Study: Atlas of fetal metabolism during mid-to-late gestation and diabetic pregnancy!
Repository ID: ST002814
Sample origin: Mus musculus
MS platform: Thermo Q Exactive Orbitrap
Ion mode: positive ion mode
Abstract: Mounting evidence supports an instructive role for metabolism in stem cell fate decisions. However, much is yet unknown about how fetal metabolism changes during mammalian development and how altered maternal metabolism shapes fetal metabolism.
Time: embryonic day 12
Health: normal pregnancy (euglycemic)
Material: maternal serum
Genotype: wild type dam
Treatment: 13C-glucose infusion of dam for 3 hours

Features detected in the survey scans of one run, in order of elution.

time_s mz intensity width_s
249 137.0852 2.1e4 16
249 263.1674 1.8e4 31
249 258.1330 1.8e4 22
249 183.0414 1.6e4 39
249 152.0374 1.5e4 22
249 161.0999 1.5e4 52
252 298.1660 2.5e5 22
252 281.1394 2.0e5 22
252 252.1243 9.7e4 19
252 384.2020 6.2e4 19
252 280.1433 5.5e4 16
252 174.0757 5.3e4 109
252 257.0841 5.0e4 22
252 263.0357 3.0e4 28
252 402.1392 2.7e4 13
252 154.0561 1.8e4 16
255 258.0803 2.1e5 25
255 254.1398 1.8e5 19
255 101.0600 1.2e5 25
255 299.1625 6.4e4 13
255 303.1204 6.3e4 25
255 341.1570 5.8e4 44
255 237.1132 5.4e4 16
255 250.1040 4.3e4 28
255 253.1436 4.2e4 12
255 166.0602 3.8e4 38
255 83.0496 3.3e4 13
255 71.0497 3.0e4 16
255 527.2229 3.0e4 35
255 247.0918 2.2e4 22
255 271.1391 1.9e4 19
258 302.1239 2.6e5 19
258 212.1280 1.0e5 142
258 137.0380 5.5e4 22
258 227.1383 4.0e4 47
258 259.0957 3.1e4 22
258 194.0478 2.8e4 32
258 137.0887 2.6e4 19
258 129.1021 2.3e4 13
258 255.1337 2.2e4 16
258 428.2029 2.2e4 31
258 478.1451 1.4e4 29
261 240.1084 2.4e5 38
261 268.1746 2.1e5 19
261 132.1432 9.7e4 32
261 214.0986 8.9e4 103
261 412.2333 8.9e4 19
261 144.0969 7.8e4 25
261 356.1708 7.5e4 16
261 212.1051 6.5e4 28
261 338.0859 6.1e4 44
261 145.0989 5.4e4 32
261 138.0426 4.3e4 19
261 178.0858 3.9e4 41
261 161.0918 3.4e4 22
261 195.0875 3.3e4 90
261 398.2204 3.3e4 25
261 171.1374 3.0e4 75
261 329.0832 2.9e4 32
261 411.2367 2.8e4 13
261 269.0735 2.3e4 25
261 274.1750 2.0e4 29
265 132.1180 2.4e5 16
265 343.1885 2.3e5 38
265 132.0865 1.6e5 16
265 144.1207 1.6e5 16
265 144.0837 1.4e5 31
265 470.2389 1.3e5 16
265 132.0959 1.0e5 19
265 132.1058 9.5e4 32
265 118.0499 9.4e4 16
265 144.0957 9.4e4 35
265 133.0989 8.9e4 41
265 326.1799 8.7e4 16
265 219.1696 8.0e4 13
265 85.0278 7.0e4 16
265 232.1284 6.4e4 38
265 233.0418 6.3e4 25
265 132.1084 5.3e4 32
265 137.0265 5.0e4 19
265 413.3723 4.8e4 47
265 307.1503 4.7e4 32
265 162.0216 4.6e4 22
265 382.1992 4.3e4 63
265 144.1092 4.1e4 28
265 316.0857 4.1e4 13
265 173.1280 3.2e4 72
265 350.1434 3.1e4 28
265 340.0927 1.9e4 28
265 231.1426 1.7e4 84
268 197.1128 2.2e5 13
268 370.2325 1.6e5 38
268 205.1199 1.5e5 16
268 193.0944 1.4e5 47
268 258.0939 1.3e5 25
268 262.1641 1.3e5 41
268 221.0913 1.0e5 28
268 361.1262 7.3e4 16
268 411.1460 5.9e4 22
268 205.1169 5.5e4 28
268 618.3892 4.3e4 16
268 101.0712 3.7e4 199
268 532.1280 2.5e4 22
268 176.0656 2.3e4 16
268 508.1302 1.8e4 12
271 204.1419 2.3e5 22
271 168.0764 2.0e5 32
271 250.0503 1.7e5 76
271 175.0012 1.6e5 31
271 204.1055 1.5e5 28
271 204.1618 1.5e5 32
271 72.0813 9.9e4 22
271 261.1202 9.1e4 38
271 145.0492 8.6e4 41
271 295.0654 8.3e4 22
271 340.1573 7.5e4 35
271 132.1115 6.2e4 16
271 144.1128 4.9e4 19
271 192.0648 4.6e4 22
271 353.1056 4.3e4 22
271 445.1633 4.3e4 72
271 200.1756 4.1e4 25
271 439.1838 3.8e4 22
271 345.1296 3.4e4 15
271 144.0920 3.2e4 25
271 144.1252 3.1e4 19
271 83.0608 2.7e4 25
271 697.3347 2.5e4 41
271 370.1142 2.1e4 12
274 204.1009 1.8e5 15
274 204.1352 1.7e5 44
274 364.1352 1.1e5 25
274 144.1191 1.1e5 15
274 455.1868 1.0e5 19
274 144.1468 9.0e4 28
274 231.0736 7.5e4 25
274 204.1465 7.4e4 29
274 267.1330 6.4e4 35
274 250.0790 5.8e4 22
274 210.0786 2.7e4 28
274 152.0703 2.3e4 44
274 74.0969 1.9e4 28
274 342.1640 1.8e4 19
274 136.0754 1.8e4 22
277 121.0579 1.3e5 38
277 121.0362 1.2e5 28
277 121.0671 7.9e4 13
277 321.0409 6.6e4 35
277 209.0681 6.4e4 54
277 132.1130 4.1e4 19
277 100.1120 3.6e4 86
277 121.0621 2.5e4 16
277 115.1230 2.1e4 64
280 205.1204 2.2e5 25
280 122.0690 2.1e5 28
280 339.1539 2.0e5 35
280 102.0664 1.6e5 35
280 118.0812 1.2e5 10
280 132.0966 1.2e5 38
280 132.0975 8.6e4 34
280 345.1744 6.9e4 32
280 399.0178 4.9e4 35
280 430.1529 4.5e4 22
280 340.1120 4.1e4 35
280 768.3958 4.1e4 38
280 261.0937 3.9e4 38
280 120.0767 3.5e4 35
280 610.1050 2.3e4 28
280 169.1330 1.6e4 22
284 118.0712 2.7e5 16
284 132.1414 2.1e5 25
284 334.0919 2.0e5 31
284 85.0281 1.7e5 25
284 118.0811 1.7e5 19
284 201.1956 1.3e5 19
284 121.1068 1.3e5 22
284 121.0765 8.8e4 28
284 121.0756 6.5e4 28
284 205.2025 5.5e4 19
284 337.1017 2.8e4 19
284 166.0971 2.2e4 90
284 341.2980 2.0e4 19
287 204.0812 1.8e5 25
287 132.0836 1.1e5 19
287 204.0982 9.4e4 19
287 204.1650 9.0e4 25
287 121.0677 7.3e4 31
287 121.0558 6.4e4 16
287 427.1070 5.1e4 16
287 176.1390 4.3e4 28
287 332.0954 3.6e4 19
287 121.0534 3.5e4 22
287 550.2404 3.3e4 25
287 252.1798 3.3e4 29
287 485.1477 2.7e4 16
287 317.1269 2.0e4 34
290 262.1278 1.7e5 38
290 286.0959 1.2e5 16
290 747.2688 1.0e5 28
290 514.3104 4.9e4 41
